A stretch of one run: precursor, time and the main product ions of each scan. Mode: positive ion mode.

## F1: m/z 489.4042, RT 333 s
59.0639 (0.20)
116.9664 (0.01)
195.0355 (0.10)
237.0856 (0.12)
294.9977 (0.04)
295.1388 (0.10)
431.3458 (0.03)
472.3441 (0.04)
489.4020 (1.00)

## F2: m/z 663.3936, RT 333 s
217.0179 (1.00)
319.2896 (0.03)
365.2395 (0.08)
366.2300 (0.11)
469.3285 (0.10)
469.3653 (0.49)
522.4623 (0.11)
538.2760 (0.02)
646.4789 (0.46)
663.3949 (0.42)

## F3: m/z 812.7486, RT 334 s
366.3725 (0.04)
429.3702 (0.38)
550.5522 (0.06)
552.5089 (0.04)
625.5187 (0.04)
626.5226 (0.08)
627.5309 (1.00)
712.5961 (0.08)
714.6035 (0.04)
809.9501 (0.04)

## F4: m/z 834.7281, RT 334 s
339.2920 (0.02)
352.2721 (0.01)
385.2736 (0.01)
388.3529 (0.08)
469.3634 (0.37)
649.5198 (1.00)
710.6064 (0.02)
752.5629 (0.02)
754.6033 (0.02)
834.7377 (0.04)

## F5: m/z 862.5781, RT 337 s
337.2762 (0.03)
339.2919 (0.02)
548.5494 (0.03)
583.6318 (0.03)
585.5226 (1.00)
677.5474 (0.51)
802.5087 (0.05)
804.5399 (0.07)
828.5522 (0.04)
845.5464 (0.34)

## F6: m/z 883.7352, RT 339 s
184.0732 (0.06)
419.3161 (0.02)
421.3980 (0.01)
437.3592 (0.26)
469.3568 (1.00)
623.5065 (0.02)
689.5611 (0.19)
698.5273 (0.06)
824.5771 (0.01)
883.7296 (0.25)

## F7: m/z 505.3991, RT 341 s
59.0625 (0.90)
116.9709 (0.02)
177.0881 (0.01)
195.0401 (0.04)
429.3737 (0.02)
429.3912 (0.02)
445.3587 (0.02)
505.3966 (1.00)

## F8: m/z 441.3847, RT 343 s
59.0628 (1.00)
195.0362 (0.10)
296.2971 (0.08)
380.9539 (0.12)
381.0347 (0.23)
383.3186 (0.26)
383.3305 (0.06)
423.3210 (0.06)
424.2478 (0.12)
441.3808 (0.98)

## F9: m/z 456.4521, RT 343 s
59.0623 (0.34)
149.0195 (0.08)
232.9865 (0.27)
292.0154 (0.25)
344.9379 (0.19)
352.0885 (0.06)
358.9541 (0.47)
439.3744 (0.18)
439.4276 (0.07)
456.4588 (1.00)

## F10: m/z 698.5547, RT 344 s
250.2522 (0.05)
262.2531 (0.38)
264.2661 (0.10)
500.4716 (0.12)
500.4943 (0.06)
518.4952 (0.41)
680.5415 (1.00)
681.4485 (0.18)
681.4666 (0.23)
698.5531 (0.61)

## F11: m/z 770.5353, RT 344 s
334.2723 (0.08)
337.2768 (0.04)
339.2889 (0.53)
432.2451 (0.04)
585.5203 (0.10)
627.5160 (0.05)
655.5823 (0.02)
752.5252 (0.03)
752.5850 (0.05)
770.5254 (1.00)

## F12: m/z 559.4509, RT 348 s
59.0628 (0.66)
279.1072 (0.10)
365.1236 (0.03)
559.4426 (1.00)

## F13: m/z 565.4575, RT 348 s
59.0620 (0.08)
195.0343 (0.38)
268.2635 (0.07)
310.9903 (0.08)
329.0074 (0.13)
371.0531 (1.00)
429.3751 (0.06)
489.3789 (0.11)
489.3982 (0.14)
565.4543 (0.09)

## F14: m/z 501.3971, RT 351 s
77.0107 (0.04)
117.0366 (0.26)
338.9746 (0.04)
341.3003 (0.25)
341.3162 (0.31)
409.3706 (0.02)
483.3793 (1.00)
483.4062 (0.08)
483.4168 (0.13)
501.4007 (0.05)

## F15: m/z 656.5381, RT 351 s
59.0634 (0.19)
195.0389 (0.04)
281.0092 (0.09)
282.2783 (0.06)
309.0453 (0.21)
564.5314 (0.08)
579.3405 (0.11)
591.3792 (0.22)
639.4214 (0.03)
656.5409 (1.00)

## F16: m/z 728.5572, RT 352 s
184.0737 (0.25)
185.0776 (0.02)
308.2951 (0.64)
339.2842 (0.03)
339.2996 (0.03)
390.2720 (0.03)
499.3999 (0.02)
587.5439 (0.03)
710.5698 (0.03)
728.5477 (1.00)

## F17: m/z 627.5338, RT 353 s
119.0855 (0.01)
149.0747 (0.01)
203.1795 (0.01)
269.2265 (0.01)
341.3055 (0.13)
395.3174 (0.01)
420.3831 (0.02)
497.4136 (0.13)
609.4616 (0.07)
627.5334 (1.00)

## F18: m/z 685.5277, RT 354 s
59.0630 (0.08)
119.0842 (0.03)
420.3751 (0.07)
430.0925 (0.02)
497.4125 (0.29)
609.4469 (0.04)
609.4743 (0.09)
627.4707 (0.16)
668.4614 (0.18)
685.5256 (1.00)

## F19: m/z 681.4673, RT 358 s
119.0852 (0.30)
184.0713 (0.10)
509.1783 (0.11)
552.5085 (0.45)
583.4431 (0.09)
621.0374 (0.09)
621.3006 (0.10)
621.3232 (0.14)
623.4896 (0.11)
681.4750 (1.00)

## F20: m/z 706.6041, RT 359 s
125.0002 (0.03)
184.0739 (1.00)
185.0767 (0.39)
186.0782 (0.32)
187.0796 (0.05)
563.5033 (0.17)
688.5741 (0.05)
704.3168 (0.02)

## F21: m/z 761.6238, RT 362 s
125.0005 (0.01)
184.0736 (0.55)
185.0759 (0.04)
620.5312 (0.01)
703.5742 (1.00)

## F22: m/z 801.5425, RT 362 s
184.0726 (0.12)
591.5367 (0.12)
603.5164 (0.04)
603.5447 (0.04)
616.5494 (0.06)
621.5949 (0.04)
628.5366 (0.04)
743.5547 (0.03)
783.6503 (0.09)
801.5400 (1.00)

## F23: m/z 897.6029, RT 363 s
184.0737 (0.19)
637.5579 (0.01)
703.5724 (1.00)

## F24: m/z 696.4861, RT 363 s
307.2290 (0.07)
309.2415 (0.11)
311.2543 (0.13)
361.2739 (0.05)
362.2417 (0.04)
386.2456 (0.10)
555.4735 (0.17)
598.5017 (0.03)
679.4707 (0.04)
696.4932 (1.00)

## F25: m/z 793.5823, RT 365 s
184.0730 (0.40)
369.3524 (0.35)
370.3540 (0.87)
371.3584 (0.85)
372.3619 (0.31)
406.3940 (0.35)
591.5375 (0.27)
604.5338 (1.00)
608.5618 (0.27)
652.5330 (0.70)

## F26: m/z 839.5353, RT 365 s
603.5351 (0.02)
652.5306 (0.02)
653.5489 (0.11)
654.5523 (1.00)
698.5176 (0.26)

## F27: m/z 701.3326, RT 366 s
184.0726 (0.18)
264.2681 (0.22)
265.2724 (0.16)
282.2830 (0.06)
503.5013 (0.17)
520.5120 (0.05)
521.5139 (0.35)
539.5262 (0.09)
683.5604 (1.00)
684.4844 (0.07)

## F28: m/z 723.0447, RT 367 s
184.0736 (0.16)
282.2758 (0.04)
335.2589 (0.07)
337.2720 (0.12)
386.2552 (0.07)
502.5002 (0.05)
520.5361 (0.04)
581.4897 (0.16)
581.5131 (0.05)
723.0484 (1.00)

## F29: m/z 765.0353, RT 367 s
184.0736 (0.04)
203.1814 (0.01)
337.2731 (0.09)
579.5253 (0.02)
603.5339 (0.03)
623.5027 (1.00)
624.5068 (0.23)
706.5356 (0.17)
707.5339 (0.03)
765.0336 (0.08)

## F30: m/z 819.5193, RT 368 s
184.0738 (0.63)
603.5413 (0.30)
630.5488 (0.21)
633.5852 (0.10)
634.5883 (0.56)
706.5357 (0.12)
739.5726 (1.00)
739.6217 (0.79)
761.5942 (0.30)
817.0244 (0.10)

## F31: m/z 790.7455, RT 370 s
184.0734 (0.09)
369.3516 (1.00)
386.3770 (0.02)
404.3887 (0.33)
591.5300 (0.01)
603.5344 (0.06)
604.5356 (0.08)
605.5443 (0.95)
649.5183 (0.17)
732.5505 (0.05)

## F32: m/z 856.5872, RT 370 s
184.0726 (0.16)
579.5346 (0.23)
739.6308 (0.02)
741.6429 (0.01)
759.6315 (0.01)
839.5642 (0.04)
856.5832 (1.00)

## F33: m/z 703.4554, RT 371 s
86.0975 (0.01)
125.0003 (0.03)
184.0737 (1.00)
562.4907 (0.01)
685.5644 (0.09)
701.3231 (0.03)
703.4501 (0.34)

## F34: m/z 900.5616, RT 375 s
184.0735 (0.12)
601.5106 (0.01)
706.5366 (1.00)
732.5521 (0.08)
820.6289 (0.01)
900.5651 (0.28)

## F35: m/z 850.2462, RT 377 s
281.0528 (0.08)
297.0826 (0.05)
341.0194 (0.10)
355.0701 (0.39)
371.1010 (0.29)
429.0896 (0.13)
445.1196 (0.22)
503.1047 (0.06)
815.2108 (0.10)
850.2507 (1.00)

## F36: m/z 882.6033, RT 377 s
184.0746 (0.02)
605.5491 (1.00)
865.5799 (0.13)
882.6020 (0.24)

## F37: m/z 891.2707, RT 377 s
59.0634 (0.08)
605.5522 (0.07)
613.5573 (0.10)
614.5648 (0.22)
706.5803 (0.15)
791.6572 (0.15)
792.6627 (0.11)
793.6644 (0.06)
874.5900 (0.07)
891.2770 (1.00)

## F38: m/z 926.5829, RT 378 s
184.0738 (0.11)
732.5522 (1.00)
926.5804 (0.24)

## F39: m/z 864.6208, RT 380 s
184.0734 (0.11)
679.5661 (0.03)
766.6454 (0.01)
806.5667 (1.00)
864.6194 (0.18)

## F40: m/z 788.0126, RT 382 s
184.0723 (0.29)
184.0900 (0.04)
188.0831 (0.02)
339.2883 (0.03)
579.5170 (0.04)
579.5366 (0.17)
602.5223 (0.02)
603.5339 (1.00)
625.4907 (0.04)
729.6063 (0.04)

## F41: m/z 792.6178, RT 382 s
353.2878 (0.01)
605.5475 (0.20)
606.5510 (0.27)
607.5529 (1.00)
651.5229 (0.01)
734.5560 (0.04)

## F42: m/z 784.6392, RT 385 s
125.0002 (0.04)
184.0738 (1.00)
185.0769 (0.38)
186.0780 (0.15)
782.0521 (0.07)

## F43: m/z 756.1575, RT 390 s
184.0733 (0.97)
262.2586 (0.23)
558.5195 (0.46)
572.4579 (0.12)
576.5305 (0.40)
696.4551 (0.16)
732.5422 (0.26)
735.5438 (0.17)
738.5856 (1.00)
754.5489 (0.12)

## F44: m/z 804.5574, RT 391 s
184.0730 (0.04)
599.5056 (0.01)
605.5475 (0.29)
619.5674 (0.06)
621.4821 (0.11)
689.6418 (0.02)
745.4746 (0.11)
746.5666 (0.13)
782.5656 (0.02)
804.5522 (1.00)

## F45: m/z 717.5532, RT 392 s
184.0738 (0.33)
575.5028 (0.10)
576.5054 (1.00)
699.5835 (0.02)

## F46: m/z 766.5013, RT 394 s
203.1799 (0.02)
265.2526 (0.01)
330.2787 (0.02)
339.2901 (0.15)
361.2737 (0.01)
393.3005 (0.01)
623.5101 (0.02)
625.5148 (1.00)
764.0795 (0.01)

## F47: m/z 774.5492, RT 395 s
184.0736 (0.04)
338.3048 (0.10)
339.2896 (0.52)
387.2898 (0.09)
388.2607 (0.03)
436.2811 (0.03)
506.2857 (0.03)
589.5516 (0.06)
633.5195 (0.05)
774.5588 (1.00)

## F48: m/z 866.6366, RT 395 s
184.0743 (0.12)
626.5227 (0.01)
681.5793 (0.47)
725.5505 (0.01)
767.5400 (0.02)
808.5822 (1.00)

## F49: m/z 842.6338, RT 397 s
184.0742 (0.12)
657.5794 (0.15)
784.5839 (1.00)
842.6265 (0.24)

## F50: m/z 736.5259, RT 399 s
184.0729 (0.06)
185.0766 (0.01)
186.0768 (0.01)
339.2873 (0.27)
361.2717 (0.02)
398.2453 (0.12)
462.2954 (0.02)
595.5090 (0.07)
718.5024 (0.01)
736.5279 (1.00)

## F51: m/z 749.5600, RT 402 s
184.0739 (0.05)
279.2694 (0.04)
364.2610 (0.40)
365.2651 (0.29)
385.2747 (0.72)
386.2779 (1.00)
508.2832 (0.04)
509.2874 (0.07)
608.5107 (0.38)
731.5151 (0.06)

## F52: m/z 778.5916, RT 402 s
184.0730 (0.17)
339.2904 (0.04)
593.5721 (0.15)
605.5425 (0.06)
637.5158 (1.00)
718.5224 (0.03)
719.5845 (0.04)
720.5688 (0.73)
760.5998 (0.08)
761.5945 (0.02)

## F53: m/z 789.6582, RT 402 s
184.0739 (0.27)
604.5358 (0.06)
731.6053 (1.00)

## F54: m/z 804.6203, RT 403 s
184.0738 (0.16)
605.5479 (0.06)
619.5638 (0.49)
663.5336 (0.02)
746.5674 (1.00)

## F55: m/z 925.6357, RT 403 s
184.0742 (0.17)
613.6087 (0.04)
631.6202 (0.12)
649.6296 (0.03)
731.6055 (1.00)
792.6705 (0.03)
793.6742 (0.64)
811.6832 (0.24)
891.6409 (0.46)
925.6338 (0.20)

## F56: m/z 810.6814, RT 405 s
184.0738 (0.72)
185.0777 (0.02)
264.2692 (0.24)
282.2799 (0.03)
612.6047 (0.12)
614.6193 (0.03)
630.6165 (0.46)
648.6277 (0.06)
792.6690 (1.00)
808.0016 (0.03)

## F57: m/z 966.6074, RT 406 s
184.0733 (0.08)
772.5825 (1.00)
792.6639 (0.01)
834.6745 (0.02)
966.6127 (0.27)

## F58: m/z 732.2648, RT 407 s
86.0973 (0.02)
124.9999 (0.03)
184.0736 (1.00)
185.0762 (0.14)
590.5225 (0.01)
591.5236 (0.03)
714.6011 (0.04)
730.2602 (0.01)

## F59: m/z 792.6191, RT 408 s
184.0733 (0.52)
264.2683 (0.01)
526.3264 (0.01)
605.5510 (0.03)
606.5535 (0.05)
607.5532 (0.28)
651.5316 (0.21)
734.5679 (1.00)

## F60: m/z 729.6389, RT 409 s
264.2690 (0.28)
265.2725 (0.23)
282.2791 (0.04)
530.5290 (0.04)
531.5326 (0.20)
533.5476 (0.04)
548.5389 (0.12)
549.5424 (0.61)
567.5533 (0.09)
711.5930 (1.00)

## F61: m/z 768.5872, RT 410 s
184.0738 (0.30)
504.3518 (0.01)
577.5163 (0.01)
627.5347 (0.48)
760.5840 (0.65)
768.5837 (1.00)

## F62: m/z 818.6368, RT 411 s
184.0735 (0.15)
633.5793 (0.03)
677.5504 (0.02)
760.5837 (1.00)
818.6258 (0.22)

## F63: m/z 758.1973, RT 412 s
124.9999 (0.02)
184.0736 (1.00)
185.0770 (0.06)
339.2888 (0.05)
480.3087 (0.03)
726.5449 (0.04)
734.5676 (0.04)
740.6138 (0.05)
755.6067 (0.02)
756.5547 (0.05)

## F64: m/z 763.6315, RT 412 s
124.9999 (0.03)
184.0737 (1.00)
185.0766 (0.47)
186.0780 (0.36)
187.0807 (0.05)
584.5594 (0.03)
746.6121 (0.02)
761.1437 (0.06)

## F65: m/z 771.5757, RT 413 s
184.0731 (0.27)
262.2532 (0.09)
573.5415 (0.20)
591.5515 (0.24)
599.4973 (0.10)
630.5413 (0.11)
723.4915 (0.15)
753.6021 (0.81)
760.5837 (1.00)
761.5874 (0.10)

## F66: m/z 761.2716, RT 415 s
86.0979 (0.04)
125.0005 (0.09)
166.0630 (0.02)
184.0735 (1.00)
184.9634 (0.05)
185.0762 (0.26)
496.3382 (0.02)
497.3429 (0.02)
578.5233 (0.01)
759.1479 (0.10)

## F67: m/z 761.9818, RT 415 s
86.0979 (0.03)
125.0003 (0.07)
166.0628 (0.01)
184.0733 (1.00)
185.0763 (0.30)
186.0776 (0.01)
496.3381 (0.01)
497.3416 (0.02)
759.1426 (0.05)

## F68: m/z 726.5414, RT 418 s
265.2534 (0.05)
290.2846 (0.05)
337.2743 (0.32)
339.2888 (1.00)
388.2607 (0.84)
390.2769 (0.17)
462.2979 (0.20)
585.5224 (0.66)
708.5315 (0.09)
726.5386 (0.60)

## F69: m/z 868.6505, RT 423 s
184.0732 (0.12)
628.5392 (0.01)
683.5941 (0.12)
769.5573 (0.01)
810.5998 (1.00)
868.6386 (0.27)

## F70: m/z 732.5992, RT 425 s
184.0741 (0.30)
311.2595 (0.04)
313.2744 (0.08)
535.5071 (0.18)
552.5609 (0.08)
553.5178 (0.14)
569.5689 (0.04)
570.5730 (0.14)
591.5338 (0.13)
732.5902 (1.00)

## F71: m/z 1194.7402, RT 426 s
289.1509 (0.10)
1087.6696 (0.09)
1120.3580 (0.35)
1120.6913 (0.35)
1173.2551 (0.12)
1177.7103 (0.10)
1183.3827 (1.00)
1183.7169 (0.79)
1189.0574 (0.11)
1189.3899 (0.09)

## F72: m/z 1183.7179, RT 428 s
760.5829 (0.09)
786.6013 (0.14)
994.1492 (0.10)
1120.3636 (0.11)
1120.7003 (0.37)
1121.0294 (0.23)
1173.7648 (0.12)
1178.0482 (0.11)
1178.3749 (0.09)
1183.7212 (1.00)

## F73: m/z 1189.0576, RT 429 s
289.1508 (0.08)
760.5843 (0.31)
1050.1884 (0.08)
1120.3632 (0.28)
1120.6970 (0.29)
1173.2551 (0.08)
1177.7098 (0.07)
1183.3813 (1.00)
1183.7183 (0.91)
1189.0631 (0.09)

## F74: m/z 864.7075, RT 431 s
59.0628 (0.02)
184.0750 (0.03)
262.0521 (0.03)
608.5792 (0.02)
626.5858 (0.05)
782.5614 (0.04)
788.6401 (0.16)
806.5736 (0.05)
806.6300 (0.02)
864.6990 (1.00)

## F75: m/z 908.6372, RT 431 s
264.2694 (0.06)
618.6176 (0.06)
630.6157 (0.20)
648.6263 (0.21)
666.6241 (0.05)
714.5470 (0.05)
810.6781 (1.00)
828.6920 (0.27)
891.6354 (0.04)
908.6331 (0.23)

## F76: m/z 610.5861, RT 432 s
59.0632 (0.37)
264.2699 (0.12)
312.2607 (0.14)
313.2647 (0.08)
338.2764 (0.15)
339.2800 (0.12)
575.4941 (0.43)
592.5625 (0.22)
593.5064 (0.11)
610.5848 (1.00)

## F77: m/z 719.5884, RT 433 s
184.0732 (1.00)
185.0768 (0.15)
313.2723 (0.02)
339.2893 (0.08)
364.2552 (0.03)
577.5217 (0.05)
578.5204 (0.56)

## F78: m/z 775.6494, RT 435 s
184.0736 (1.00)
185.0767 (0.24)
313.2744 (0.04)
339.2905 (0.05)
577.5612 (0.06)
578.5215 (0.15)
595.5735 (0.08)
596.5336 (0.04)
757.6280 (0.34)
773.1104 (0.07)

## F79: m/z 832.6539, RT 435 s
184.0732 (0.14)
647.5967 (0.37)
774.5984 (1.00)

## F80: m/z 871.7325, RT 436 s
184.0729 (0.08)
264.2686 (0.05)
574.5504 (0.17)
592.5663 (0.22)
685.6133 (0.10)
686.6129 (1.00)
754.6146 (0.70)
772.6249 (0.20)
813.6206 (0.45)
871.7220 (0.65)

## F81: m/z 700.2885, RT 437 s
59.0613 (0.03)
252.2771 (0.19)
264.2621 (0.14)
281.0450 (0.20)
311.2534 (0.71)
337.2755 (0.11)
390.2772 (0.23)
559.5031 (1.00)

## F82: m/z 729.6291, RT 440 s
292.2998 (0.07)
339.2875 (1.00)
340.2913 (0.97)
390.2750 (0.88)
391.2791 (0.89)
462.2968 (0.14)
463.3007 (0.18)
587.5375 (0.11)
588.5388 (0.86)
711.5485 (0.17)

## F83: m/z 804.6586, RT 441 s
184.0734 (0.15)
388.2601 (0.04)
415.3200 (0.01)
417.3362 (0.08)
540.3451 (0.01)
663.5691 (0.04)
746.6042 (1.00)
804.6533 (0.12)

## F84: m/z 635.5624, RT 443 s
263.2368 (0.03)
264.2409 (0.03)
335.2590 (0.07)
336.2611 (0.08)
337.2737 (0.68)
338.2771 (0.79)
339.2887 (0.09)
340.2924 (0.11)
600.5054 (1.00)
618.5153 (0.92)

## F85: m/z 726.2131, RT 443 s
265.2484 (0.05)
337.2709 (0.18)
338.2807 (0.05)
339.2882 (1.00)
388.2600 (0.40)
390.2761 (0.14)
462.3001 (0.06)
585.5175 (0.40)
585.5425 (0.12)
708.5250 (0.08)

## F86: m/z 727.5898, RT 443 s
305.2850 (0.06)
337.2724 (0.05)
339.2892 (1.00)
340.2936 (0.17)
388.2605 (0.07)
389.2639 (0.05)
390.2778 (0.60)
462.2958 (0.10)
586.5254 (0.07)
587.5392 (0.45)

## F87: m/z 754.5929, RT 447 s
339.2897 (1.00)
361.2720 (0.06)
362.2781 (0.08)
365.3043 (0.19)
367.3207 (0.11)
390.2779 (0.08)
416.2924 (0.58)
462.2975 (0.07)
613.5528 (0.97)
736.5561 (0.06)

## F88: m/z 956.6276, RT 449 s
184.0732 (0.10)
661.6169 (0.05)
762.5970 (1.00)
788.6138 (0.03)
956.6292 (0.24)

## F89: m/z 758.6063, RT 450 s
184.0735 (0.20)
264.2673 (0.07)
265.2719 (0.08)
339.2892 (0.04)
560.5692 (0.05)
577.5737 (0.06)
578.5779 (0.18)
596.5906 (0.05)
740.6290 (0.55)
758.6082 (1.00)

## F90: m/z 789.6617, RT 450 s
86.0982 (0.03)
125.0005 (0.09)
166.0631 (0.02)
184.0738 (1.00)
184.9641 (0.06)
185.0765 (0.39)
524.3702 (0.03)
525.3748 (0.04)
606.5507 (0.02)
787.0856 (0.17)

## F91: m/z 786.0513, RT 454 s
125.0003 (0.03)
184.0734 (1.00)
264.2683 (0.05)
588.5729 (0.08)
605.5509 (0.05)
605.5972 (0.08)
606.5816 (0.08)
623.6133 (0.06)
767.6472 (0.17)
768.6325 (0.23)

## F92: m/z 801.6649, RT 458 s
184.0745 (0.13)
603.5901 (0.04)
604.6014 (0.05)
620.5958 (0.11)
621.5991 (0.62)
622.6119 (0.09)
638.6049 (0.18)
639.6106 (0.93)
784.6620 (0.10)
801.6665 (1.00)

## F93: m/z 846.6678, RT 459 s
184.0748 (0.12)
661.6109 (0.48)
788.6115 (1.00)

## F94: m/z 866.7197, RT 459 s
59.0636 (0.02)
184.0746 (0.03)
262.0521 (0.03)
610.5873 (0.02)
628.6028 (0.08)
661.6126 (0.02)
681.5849 (0.02)
790.6546 (0.17)
808.6668 (0.05)
866.7158 (1.00)

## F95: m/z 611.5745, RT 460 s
311.2586 (0.09)
312.2622 (0.09)
313.2744 (0.41)
314.2778 (0.43)
337.2741 (0.34)
338.2776 (0.43)
339.2896 (0.10)
340.2932 (0.13)
576.5043 (1.00)
594.5165 (0.10)

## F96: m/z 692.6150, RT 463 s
59.0619 (0.01)
83.0835 (0.02)
100.1126 (0.29)
184.0751 (0.04)
319.1989 (0.02)
575.6676 (0.01)
577.5149 (0.49)
674.6478 (0.07)
675.4639 (0.02)
692.6136 (1.00)

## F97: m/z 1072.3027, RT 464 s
281.0490 (0.03)
341.0156 (0.04)
355.0724 (0.18)
371.1025 (0.13)
429.0887 (0.12)
445.1168 (0.12)
503.1080 (0.05)
1037.2494 (0.06)
1037.2875 (0.04)
1072.3049 (1.00)

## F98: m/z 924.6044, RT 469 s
116.9678 (0.02)
195.0359 (0.23)
339.2883 (0.15)
392.2924 (0.11)
462.2892 (0.02)
589.5540 (0.09)
712.5499 (0.01)
730.5705 (0.56)
866.6558 (0.07)
924.5995 (1.00)

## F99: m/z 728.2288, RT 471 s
265.2593 (0.05)
292.2949 (0.03)
292.3062 (0.02)
305.2870 (0.04)
339.2885 (1.00)
390.2776 (0.45)
462.2854 (0.03)
462.3022 (0.06)
587.5398 (0.32)
710.5754 (0.03)

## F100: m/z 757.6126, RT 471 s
339.2890 (1.00)
340.2925 (0.92)
367.3211 (0.48)
368.3222 (0.61)
390.2771 (0.25)
391.2815 (0.21)
418.3079 (0.50)
419.3118 (0.57)
616.5726 (0.99)
739.5893 (0.12)

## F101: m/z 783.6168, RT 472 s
252.2677 (0.05)
264.2688 (0.35)
265.2709 (0.22)
591.5887 (0.13)
602.5852 (0.14)
603.5881 (1.00)
605.6042 (0.16)
620.6040 (0.06)
621.6006 (0.28)
642.5889 (0.73)

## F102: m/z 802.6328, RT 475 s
184.0737 (0.12)
264.2693 (0.04)
284.2952 (0.03)
604.5977 (0.09)
605.6039 (0.09)
622.6115 (0.68)
640.6224 (1.00)
767.6577 (0.24)
784.6564 (0.15)
785.6672 (0.17)

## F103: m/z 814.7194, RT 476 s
86.0990 (0.03)
125.0014 (0.07)
184.0744 (1.00)
184.9640 (0.03)
185.0772 (0.38)
264.2702 (0.02)
265.2735 (0.02)
634.6191 (0.05)
796.6768 (0.33)
812.0722 (0.11)

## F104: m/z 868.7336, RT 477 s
59.0640 (0.05)
264.2692 (0.05)
600.6046 (0.01)
612.6067 (0.04)
630.6172 (0.19)
648.6266 (0.03)
792.6686 (0.43)
810.6804 (0.13)
865.9382 (0.02)
868.7289 (1.00)

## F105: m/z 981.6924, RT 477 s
184.0742 (0.16)
769.6617 (0.01)
787.6667 (1.00)
813.6835 (0.02)
981.6884 (0.23)

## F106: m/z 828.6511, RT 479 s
264.2695 (0.10)
265.2724 (0.06)
613.6092 (0.11)
630.6152 (0.14)
631.6218 (0.36)
648.6270 (0.35)
666.6390 (0.40)
793.6744 (1.00)
810.6741 (0.27)
811.6849 (0.58)

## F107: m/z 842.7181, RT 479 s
59.0637 (0.03)
184.0738 (0.01)
264.2690 (0.03)
586.5927 (0.02)
604.6011 (0.11)
622.6118 (0.02)
766.6542 (0.26)
784.6616 (0.07)
824.6884 (0.03)
842.7173 (1.00)

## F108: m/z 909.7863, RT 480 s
264.2685 (0.10)
491.3596 (0.05)
612.6081 (0.11)
630.6166 (0.41)
648.6285 (0.07)
689.6398 (0.06)
792.6691 (1.00)
810.6788 (0.51)
849.6352 (0.05)
909.7794 (0.50)

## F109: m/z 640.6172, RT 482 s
266.2824 (0.04)
284.2939 (0.05)
339.2884 (0.14)
340.2931 (0.22)
341.2957 (0.14)
604.6013 (0.05)
605.5379 (0.50)
622.6111 (0.62)
623.5535 (0.04)
640.6172 (1.00)

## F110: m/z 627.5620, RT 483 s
59.0625 (1.00)
353.2696 (0.48)
354.2710 (0.77)
355.2807 (0.66)
356.2877 (0.82)
382.3092 (0.14)
522.4679 (0.47)
550.4883 (0.41)
609.6044 (0.20)
609.6316 (0.49)

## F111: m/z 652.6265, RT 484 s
264.2672 (0.24)
353.2693 (0.25)
355.2850 (0.46)
379.2845 (0.62)
381.2993 (1.00)
407.3152 (0.22)
547.4680 (0.51)
575.5027 (0.44)
634.6139 (0.89)
652.6309 (0.35)

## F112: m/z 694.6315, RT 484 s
59.0632 (0.09)
100.1126 (0.32)
321.2168 (0.04)
322.2111 (0.03)
327.2892 (0.03)
577.5822 (0.06)
579.5330 (0.83)
634.4861 (0.07)
692.5065 (0.02)
694.6277 (1.00)

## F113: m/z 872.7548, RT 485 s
184.0730 (0.31)
633.5809 (0.03)
634.6212 (0.03)
687.6267 (0.96)
693.6608 (0.04)
796.6679 (0.05)
812.5488 (0.04)
813.6833 (0.05)
814.6852 (1.00)
855.7128 (0.05)

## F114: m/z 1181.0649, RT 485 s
313.2762 (0.16)
339.2885 (0.15)
551.5020 (0.67)
577.5170 (0.62)
577.5500 (0.08)
586.5268 (0.10)
586.5483 (0.11)
595.5277 (0.13)
612.5574 (1.00)
1181.0625 (0.20)

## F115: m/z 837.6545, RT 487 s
217.0184 (0.06)
264.2686 (0.07)
639.6334 (0.07)
643.5244 (0.18)
654.6128 (0.49)
656.6356 (0.04)
657.6366 (0.24)
659.6000 (0.06)
778.6058 (1.00)
819.6916 (0.68)

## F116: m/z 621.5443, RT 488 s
262.2537 (0.17)
263.2569 (0.14)
337.2745 (0.06)
339.2888 (0.61)
340.2919 (0.16)
586.5282 (0.09)
603.5400 (0.77)
603.5858 (0.52)
604.5420 (0.15)
621.5400 (1.00)

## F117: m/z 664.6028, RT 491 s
288.2413 (0.19)
339.2901 (0.22)
341.3057 (0.53)
342.3095 (0.99)
343.3129 (0.60)
362.2789 (0.21)
365.3040 (0.21)
367.3193 (0.18)
629.5458 (1.00)
647.5536 (0.84)

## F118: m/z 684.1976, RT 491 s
207.0335 (0.03)
221.0841 (0.04)
281.0537 (0.04)
295.1014 (0.02)
341.0193 (0.16)
355.0724 (0.12)
400.9857 (0.02)
429.0886 (0.23)
474.9999 (0.02)
684.2022 (1.00)

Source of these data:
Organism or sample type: Mus musculus
Study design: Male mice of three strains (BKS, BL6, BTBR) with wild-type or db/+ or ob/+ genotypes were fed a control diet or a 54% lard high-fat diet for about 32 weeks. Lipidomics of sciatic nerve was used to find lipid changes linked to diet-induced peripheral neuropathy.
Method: QTOF positive mode
Time: 36 weeks of age
Treatment: high-fat diet (54% kcal lard)
Strain: BTBR
Genotype: ob/+ heterozygote
Material: sciatic nerve
Study: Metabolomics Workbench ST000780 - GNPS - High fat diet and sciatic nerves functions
